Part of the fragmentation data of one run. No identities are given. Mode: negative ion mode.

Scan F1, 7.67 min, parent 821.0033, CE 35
59.0134 35
141.0163 80
164.9188 26
192.0638 20
196.1156 22
246.9805 100
328.9841 63
372.7042 27
388.0822 27
410.9869 57
425.7493 21
441.3413 23
454.2116 24
492.9911 25

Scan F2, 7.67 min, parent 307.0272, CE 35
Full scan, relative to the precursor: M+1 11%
59.0135 100
61.0175 10
104.8596 4
118.9691 4
127.0009 26
141.0165 61
143.0207 12

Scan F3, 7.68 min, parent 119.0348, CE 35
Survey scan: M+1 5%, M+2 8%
59.0135 100

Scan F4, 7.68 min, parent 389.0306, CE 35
59.0135 100
118.9691 6
127.0008 17
141.0165 71
224.9333 5

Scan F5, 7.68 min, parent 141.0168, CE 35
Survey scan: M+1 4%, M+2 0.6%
59.0135 100

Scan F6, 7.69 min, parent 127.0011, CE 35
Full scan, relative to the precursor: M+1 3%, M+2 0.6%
59.0135 100

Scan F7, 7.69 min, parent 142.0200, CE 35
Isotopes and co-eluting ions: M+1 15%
59.0135 100
60.0169 21

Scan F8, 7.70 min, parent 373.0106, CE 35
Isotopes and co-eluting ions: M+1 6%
59.0134 70
67.9245 18
95.9382 16
103.8904 13
127.0008 100
141.0166 79
144.0894 14
151.8447 16
166.8183 15
247.7252 16
361.1623 17

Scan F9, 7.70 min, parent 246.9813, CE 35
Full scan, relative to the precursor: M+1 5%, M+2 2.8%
59.0135 100
141.0166 36

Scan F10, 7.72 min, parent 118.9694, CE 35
59.0135 100

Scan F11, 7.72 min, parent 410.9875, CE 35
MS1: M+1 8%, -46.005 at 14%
59.0135 51
68.9218 6
80.0992 7
141.0165 72
158.0389 6
182.9874 7
187.0473 6
188.0880 7
246.9809 100
247.9850 7
289.0836 8
390.7573 8
408.9193 8

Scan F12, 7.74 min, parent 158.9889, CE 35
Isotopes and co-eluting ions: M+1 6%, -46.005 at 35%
59.0135 100
61.0177 6

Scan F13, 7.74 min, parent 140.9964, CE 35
59.0135 100

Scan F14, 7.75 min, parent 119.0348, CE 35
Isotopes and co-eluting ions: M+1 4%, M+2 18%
59.0135 100

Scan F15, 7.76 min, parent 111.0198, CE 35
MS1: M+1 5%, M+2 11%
57.9731 46
79.9891 45
100.9838 47
111.0196 100

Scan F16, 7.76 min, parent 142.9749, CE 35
59.0135 100
60.0168 14
61.0177 10
99.0060 7

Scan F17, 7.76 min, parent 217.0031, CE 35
59.0135 100
61.3628 9
80.2975 9
87.5475 10
88.5813 10
91.5120 10
174.9919 12
181.5985 11
209.6653 10
214.9070 9

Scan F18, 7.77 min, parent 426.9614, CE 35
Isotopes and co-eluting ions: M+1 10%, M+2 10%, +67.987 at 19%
59.0135 54
78.9006 7
78.9585 10
123.9958 8
141.0164 100
194.0257 7
246.9807 56
322.9734 7
327.6596 8
343.3764 7

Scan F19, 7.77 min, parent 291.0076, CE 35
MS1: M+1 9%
59.0135 100
60.9262 16
72.9653 16
89.9452 15
127.0007 51
141.0159 16
147.0585 17
149.9588 15
149.9787 22
149.9977 18
150.0170 16
247.9389 16

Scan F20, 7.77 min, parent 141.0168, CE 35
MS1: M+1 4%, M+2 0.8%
59.0135 100

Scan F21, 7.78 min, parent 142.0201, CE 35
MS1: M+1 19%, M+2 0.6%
59.0135 100
60.0168 21

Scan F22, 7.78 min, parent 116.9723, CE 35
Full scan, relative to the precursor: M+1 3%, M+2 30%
59.0135 100
73.0290 52
78.8917 14
99.9252 40

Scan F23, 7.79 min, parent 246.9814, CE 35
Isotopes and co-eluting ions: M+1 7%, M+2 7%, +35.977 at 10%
59.0135 100
71.9527 5
141.0165 36
154.9476 5
175.0752 8
211.8978 6
222.0579 6
235.2836 6

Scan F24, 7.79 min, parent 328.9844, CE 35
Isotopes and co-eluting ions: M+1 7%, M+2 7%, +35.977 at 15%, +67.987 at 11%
57.9990 11
59.0135 100
59.0483 11
97.0306 11
108.8695 12
141.0165 57
157.0538 13
177.1475 11
183.8079 12
246.9810 27
311.9823 11

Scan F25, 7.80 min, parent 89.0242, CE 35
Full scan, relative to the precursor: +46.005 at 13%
52.0029 71
53.6329 70
84.4644 77
89.0239 100

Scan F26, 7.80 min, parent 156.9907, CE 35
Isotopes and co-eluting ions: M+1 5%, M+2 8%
59.0135 100

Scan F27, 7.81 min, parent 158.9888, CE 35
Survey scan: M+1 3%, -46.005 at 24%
59.0135 100
61.0176 4

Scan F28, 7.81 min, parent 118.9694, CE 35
59.0135 100

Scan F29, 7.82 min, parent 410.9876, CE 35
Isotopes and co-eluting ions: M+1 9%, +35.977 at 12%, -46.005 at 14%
59.0134 86
141.0163 100
171.9839 22
234.7986 28
246.9807 84
277.9628 25
344.3800 28
370.2408 22

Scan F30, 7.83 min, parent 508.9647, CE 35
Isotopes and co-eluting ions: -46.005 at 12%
50.0701 13
59.0134 23
66.0094 17
80.0932 19
116.9193 17
116.9720 20
141.0164 100
149.9966 16
150.0053 17
186.1636 16
209.7648 17
213.7971 15
246.9804 94
328.9838 66
375.6564 16
378.3192 18
445.4525 20

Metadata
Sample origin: Vibrio cholerae
Mass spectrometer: Thermo Fusion Orbitrap
Strain: N16961 background
Material: bacterial cells
Method: hilic neg
Sample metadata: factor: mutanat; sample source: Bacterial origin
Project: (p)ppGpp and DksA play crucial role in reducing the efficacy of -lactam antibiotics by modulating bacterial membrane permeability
